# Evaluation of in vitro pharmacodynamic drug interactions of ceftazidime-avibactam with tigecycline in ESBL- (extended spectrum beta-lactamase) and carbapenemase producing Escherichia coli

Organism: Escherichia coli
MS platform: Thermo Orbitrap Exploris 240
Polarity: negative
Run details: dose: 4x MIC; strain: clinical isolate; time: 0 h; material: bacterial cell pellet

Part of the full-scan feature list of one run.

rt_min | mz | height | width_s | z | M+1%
1.56 | 196.0630 | 3.4e5 | 7 | - | -
1.56 | 173.0471 | 3.3e5 | 8 | - | -
1.56 | 155.0366 | 2.8e5 | 3 | - | -
1.56 | 146.0726 | 2.6e5 | 6 | - | -
1.56 | 279.1603 | 2.5e5 | 4 | - | -
1.56 | 188.0580 | 2.3e5 | 12 | - | -
1.56 | 278.1162 | 2.2e5 | 5 | - | -
1.56 | 309.1749 | 1.7e5 | 4 | - | -
1.56 | 174.0675 | 1.5e5 | 11 | - | -
1.56 | 187.0821 | 1.4e5 | 17 | - | -
1.56 | 355.1955 | 1.4e5 | 6 | - | -
1.56 | 185.0471 | 1.4e5 | 6 | - | -
1.56 | 701.9957 | 1.2e5 | 5 | - | -
1.56 | 787.5124 | 1.2e5 | 4 | - | -
1.56 | 769.5019 | 1.1e5 | 3 | - | -
1.56 | 123.0678 | 1.0e5 | 5 | - | -
1.56 | 247.1375 | 8.8e4 | 3 | - | -
1.57 | 99.0201 | 1.2e6 | 2 | - | -
1.57 | 108.0205 | 1.1e6 | 4 | - | -
1.57 | 68.0143 | 9.4e5 | 5 | - | -
1.57 | 789.5285 | 9.3e5 | 3 | 1 | 49
1.57 | 117.0208 | 5.6e5 | 4 | - | -
1.57 | 66.0179 | 5.4e5 | 2 | - | -
1.57 | 79.0303 | 4.8e5 | 12 | - | -
1.57 | 93.0096 | 4.7e5 | 4 | - | -
1.57 | 845.6576 | 4.4e5 | 4 | 1 | 61
1.57 | 80.0553 | 4.2e5 | 4 | - | -
1.57 | 663.4244 | 3.2e5 | 3 | - | -
1.57 | 215.1654 | 3.1e5 | 3 | - | -
1.57 | 89.0146 | 2.9e5 | 6 | - | -
1.57 | 83.1700 | 2.4e5 | 3 | - | -
1.57 | 117.9288 | 2.4e5 | 21 | - | -
1.57 | 341.1797 | 2.3e5 | 5 | - | -
1.57 | 689.4408 | 2.3e5 | 2 | - | -
1.57 | 687.9803 | 2.2e5 | 19 | - | -
1.57 | 135.0202 | 1.9e5 | 14 | - | -
1.57 | 159.0315 | 1.7e5 | 16 | - | -
1.57 | 285.2074 | 1.4e5 | 6 | - | -
1.57 | 271.1189 | 1.1e5 | 5 | - | -
1.57 | 299.1612 | 9.0e4 | 4 | - | -
1.58 | 209.1549 | 2.1e6 | 4 | 1 | 12
1.58 | 269.1397 | 1.4e6 | 3 | - | -
1.58 | 763.5129 | 1.3e6 | 3 | 1 | 44
1.58 | 665.4399 | 1.3e6 | 4 | 1 | 37
1.58 | 735.4821 | 9.7e5 | 2 | - | -
1.58 | 761.4971 | 9.5e5 | 3 | 1 | 52
1.58 | 200.9996 | 8.6e5 | 2 | - | -
1.58 | 645.4502 | 3.8e5 | 2 | - | -
1.58 | 273.1346 | 3.4e5 | 4 | - | -
1.58 | 671.4658 | 3.4e5 | 2 | - | -
1.58 | 285.1347 | 2.8e5 | 2 | - | -
1.58 | 327.1640 | 2.6e5 | 2 | - | -
1.58 | 733.4669 | 2.2e5 | 3 | - | -
1.59 | 116.9347 | 1.9e6 | 3 | - | -
1.59 | 130.9314 | 1.5e6 | 2 | - | -
1.59 | 230.9827 | 1.2e6 | 3 | - | -
1.59 | 459.2063 | 8.8e5 | 3 | - | -
1.59 | 691.5120 | 7.9e5 | 3 | 1 | 31
1.59 | 206.9600 | 7.9e5 | 3 | - | -
1.59 | 700.4910 | 6.4e5 | 3 | 1 | 44
1.59 | 101.0245 | 6.3e5 | 3 | - | -
1.59 | 728.5238 | 5.9e5 | 3 | 1 | 29
1.59 | 208.9583 | 4.6e5 | 4 | - | -
1.59 | 201.1498 | 4.2e5 | 3 | - | -
1.59 | 712.4917 | 3.9e5 | 3 | 1 | 56
1.59 | 257.1397 | 3.8e5 | 3 | - | -
1.59 | 658.4432 | 3.2e5 | 3 | 1 | 35
1.59 | 267.0909 | 3.2e5 | 2 | - | -
1.59 | 213.1499 | 3.2e5 | 3 | - | -
1.59 | 740.5235 | 2.9e5 | 2 | - | -
1.59 | 730.5385 | 2.8e5 | 4 | - | -
1.59 | 732.5181 | 2.5e5 | 4 | - | -
1.59 | 229.1448 | 2.5e5 | 5 | - | -
1.59 | 183.1393 | 1.9e5 | 2 | - | -
1.59 | 606.4149 | 1.4e5 | 3 | - | -
1.59 | 237.1134 | 1.3e5 | 3 | - | -
1.59 | 96.9602 | 1.3e5 | 3 | - | -
1.59 | 225.1499 | 1.3e5 | 9 | - | -
1.59 | 710.4762 | 1.1e5 | 3 | - | -
1.59 | 208.9186 | 8.2e4 | 4 | - | -
1.60 | 196.9722 | 2.1e6 | 3 | - | -
1.60 | 177.0923 | 1.9e6 | 3 | - | -
1.60 | 634.4456 | 1.7e6 | 3 | 1 | 38
1.60 | 149.9449 | 1.7e6 | 3 | - | -
1.60 | 236.8794 | 1.6e6 | 3 | - | -
1.60 | 449.2316 | 1.6e6 | 3 | - | -
1.60 | 203.8692 | 1.5e6 | 3 | - | -
1.60 | 163.0404 | 1.5e6 | 3 | - | -
1.60 | 205.8674 | 1.4e6 | 3 | - | -
1.60 | 125.9004 | 1.4e6 | 3 | - | -
1.60 | 173.1185 | 1.3e6 | 3 | - | -
1.60 | 187.1342 | 1.3e6 | 3 | - | -
1.60 | 85.0296 | 1.3e6 | 3 | - | -
1.60 | 200.0931 | 1.2e6 | 3 | - | -
1.60 | 181.0179 | 1.1e6 | 2 | - | -
1.60 | 266.0746 | 1.0e6 | 3 | - | -
1.60 | 103.9569 | 1.0e6 | 3 | - | -
1.60 | 125.8993 | 9.5e5 | 3 | - | -
1.60 | 183.1029 | 8.8e5 | 3 | - | -
1.60 | 169.0985 | 8.5e5 | 3 | - | -
